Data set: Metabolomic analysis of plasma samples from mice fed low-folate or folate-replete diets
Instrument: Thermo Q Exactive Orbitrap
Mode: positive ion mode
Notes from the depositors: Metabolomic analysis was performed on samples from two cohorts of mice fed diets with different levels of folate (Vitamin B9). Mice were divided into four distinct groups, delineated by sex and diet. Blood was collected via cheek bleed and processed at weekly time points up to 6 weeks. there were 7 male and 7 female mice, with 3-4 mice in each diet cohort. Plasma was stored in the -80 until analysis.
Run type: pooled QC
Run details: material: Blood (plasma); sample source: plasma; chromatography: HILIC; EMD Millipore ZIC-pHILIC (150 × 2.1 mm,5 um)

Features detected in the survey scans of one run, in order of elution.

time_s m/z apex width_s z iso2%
451 871.420 2.1e5 11 - -
451 158.092 2.0e5 8 - -
452 116.104 9.5e5 8 - -
452 116.038 9.2e5 7 - -
452 116.057 2.7e5 13 - -
452 122.121 2.0e5 6 - -
453 217.118 3.4e5 23 - -
453 142.086 2.7e5 20 - -
453 84.081 2.2e5 12 - -
455 876.995 2.7e5 7 - -
455 224.113 2.3e5 19 - -
455 126.074 1.8e5 13 - -
455 194.102 1.1e5 9 - -
456 130.067 7.0e5 4 - -
456 217.155 5.7e5 13 - -
456 211.105 4.0e5 12 - -
456 781.879 3.7e5 12 - -
456 126.091 2.4e5 13 - -
456 895.149 1.7e5 14 - -
456 453.234 1.4e5 8 - -
457 834.415 4.4e5 7 - -
457 175.058 2.4e5 11 - -
457 141.066 2.0e5 24 - -
457 860.622 1.9e5 14 - -
457 107.607 1.8e5 8 - -
457 960.800 1.8e5 8 - -
458 969.918 3.0e5 26 - -
458 107.632 1.6e5 8 - -
458 872.428 1.4e5 13 - -
458 87.399 1.0e5 6 - -
459 969.362 5.3e5 15 - -
459 113.035 2.1e5 11 - -
459 807.276 2.1e5 15 - -
459 84.284 1.6e5 15 - -
459 171.138 1.2e5 9 - -
460 784.007 8.4e5 26 - -
460 212.106 6.5e5 30 - -
460 121.065 5.7e5 14 - -
460 781.627 4.7e5 14 - -
460 965.472 2.4e5 12 - -
460 215.175 1.9e5 14 - -
460 165.062 1.7e5 8 - -
460 138.055 1.3e5 19 - -
462 219.134 6.9e5 12 - -
462 871.525 6.4e5 6 2 -
462 895.435 4.4e5 17 - -
462 173.081 4.3e5 15 - -
462 137.060 4.1e5 14 - -
462 696.674 3.6e5 18 - -
462 966.693 3.1e5 32 - -
462 969.476 2.7e5 8 - -
462 927.906 2.5e5 27 - -
462 223.108 2.4e5 13 - -
462 874.728 2.4e5 11 - -
462 963.358 2.1e5 13 3 -
462 963.470 1.8e5 27 3 -
462 107.607 1.7e5 6 - -
462 164.067 1.4e5 21 - -
462 107.842 1.3e5 20 - -
462 107.818 1.2e5 12 - -
462 164.071 1.2e5 9 - -
462 131.107 1.1e5 15 - -
463 226.045 9.3e5 17 - -
463 204.063 8.7e5 12 - -
463 118.065 8.3e5 15 - -
463 969.251 8.2e5 24 - -
463 797.248 6.7e5 17 1 -
463 91.054 4.7e5 13 - -
463 183.078 2.6e5 14 - -
463 764.495 2.0e5 15 - -
463 764.244 1.9e5 13 - -
463 956.580 1.7e5 12 - -
463 107.049 1.6e5 12 - -
463 260.058 1.5e5 9 - -
463 137.073 1.5e5 7 - -
463 437.133 1.5e5 14 - -
463 255.134 1.4e5 8 - -
463 107.645 1.3e5 12 - -
463 87.399 1.3e5 6 - -
463 77.038 1.2e5 6 - -
464 783.381 7.6e5 28 - -
464 871.725 5.9e5 9 2 -
464 144.096 4.6e5 14 - -
464 182.088 3.3e5 7 - -
464 129.092 2.6e5 12 - -
464 966.470 2.6e5 7 - -
464 182.092 2.4e5 11 - -
464 289.139 2.1e5 15 - -
464 182.016 2.1e5 14 - -
464 258.145 1.4e5 20 - -
465 143.082 9.8e5 13 - -
465 784.133 5.2e5 15 - -
465 971.360 4.2e5 14 - -
465 95.049 3.3e5 13 - -
465 792.752 2.7e5 14 - -
465 894.004 2.6e5 44 - -
465 973.250 2.4e5 12 - -
465 124.039 1.7e5 9 - -
465 988.700 1.5e5 11 - -
465 120.081 1.5e5 24 - -
465 107.830 1.1e5 7 - -
466 971.251 4.3e5 22 - -
466 696.785 2.6e5 12 - -
466 129.064 1.6e5 8 - -
466 194.113 1.3e5 12 - -
466 190.144 1.2e5 9 - -
468 971.030 1.0e6 47 - -
468 967.026 3.3e5 14 - -
468 115.050 2.6e5 15 - -
469 968.028 7.5e5 7 - -
469 971.140 5.8e5 46 - -
469 874.129 4.6e5 26 - -
469 966.803 3.0e5 20 - -
469 107.607 1.6e5 6 - -
469 107.632 1.5e5 13 - -
470 871.826 8.0e5 27 - -
470 970.031 7.6e5 26 - -
470 794.481 6.2e5 7 - -
470 895.292 3.8e5 21 - -
470 212.081 2.7e5 32 - -
470 133.061 2.6e5 15 - -
470 958.346 1.6e5 6 - -
470 190.108 1.5e5 7 - -
471 794.299 7.6e5 8 - -
471 972.919 4.0e5 30 - -
471 966.583 3.9e5 21 - -
471 962.472 3.3e5 6 - -
471 871.425 2.9e5 26 - -
471 180.069 2.3e5 14 - -
471 869.427 2.0e5 11 - -
471 150.027 1.8e5 73 - -
471 864.923 1.8e5 12 - -
471 964.027 1.7e5 6 - -
471 87.399 1.1e5 49 - -
472 875.031 7.2e5 46 2 -
472 973.030 4.1e5 13 - -
472 784.257 4.1e5 26 - -
472 963.581 4.0e5 21 - -
472 162.137 2.6e5 13 - -
472 895.864 2.5e5 18 - -
472 973.472 1.8e5 9 - -
472 975.138 1.6e5 8 - -
473 969.140 9.5e5 11 - -
473 895.578 4.7e5 21 - -
473 696.562 4.3e5 8 - -
473 869.123 3.1e5 10 - -
473 972.032 2.8e5 27 - -
473 956.133 1.6e5 15 - -
475 144.066 7.3e5 12 - -
475 966.918 4.6e5 9 - -
475 971.476 4.3e5 13 - -
475 875.929 3.5e5 11 - -
475 423.183 3.5e5 43 - -
475 291.118 2.9e5 13 - -
475 102.091 2.8e5 12 - -
475 896.007 2.5e5 8 - -
475 103.039 2.4e5 12 - -
475 869.026 1.7e5 12 - -
475 142.134 1.5e5 52 - -
476 927.684 3.7e5 17 - -
476 696.449 3.0e5 15 - -
476 793.844 2.8e5 6 - -
476 85.028 2.1e5 12 - -
476 147.984 1.8e5 38 - -
476 210.899 1.6e5 37 - -
476 201.123 1.4e5 6 - -
476 833.586 1.3e5 18 - -
476 107.632 1.3e5 8 - -
477 872.125 8.9e5 8 - -
477 875.629 8.5e5 11 - -
477 872.326 3.5e5 25 - -
477 212.176 3.1e5 49 - -
477 965.361 2.4e5 10 - -
477 960.578 2.2e5 14 - -
477 792.659 1.8e5 6 - -
477 260.074 1.7e5 12 - -
477 878.126 1.5e5 10 - -
477 396.915 1.4e5 38 - -
478 162.124 7.6e5 13 - -
478 971.362 3.6e5 11 - -
478 874.829 3.5e5 23 - -
478 215.139 3.0e5 21 - -
478 252.048 2.2e5 106 - -
478 735.730 2.1e5 41 - -
478 125.107 1.5e5 43 - -
478 353.207 9.8e4 10 - -
479 875.827 6.8e5 7 - -
479 128.953 2.9e5 31 - -
479 218.114 2.8e5 17 - -
479 781.503 2.6e5 6 - -
479 879.429 2.3e5 15 - -
479 869.224 2.1e5 8 - -
479 877.726 2.1e5 8 - -
479 193.095 1.8e5 12 - -
479 176.092 1.6e5 24 - -
479 97.047 1.4e5 15 - -
481 871.925 7.8e5 7 - -
481 144.102 6.1e5 12 - -
481 972.146 4.9e5 11 3 -
481 190.119 2.8e5 10 - -
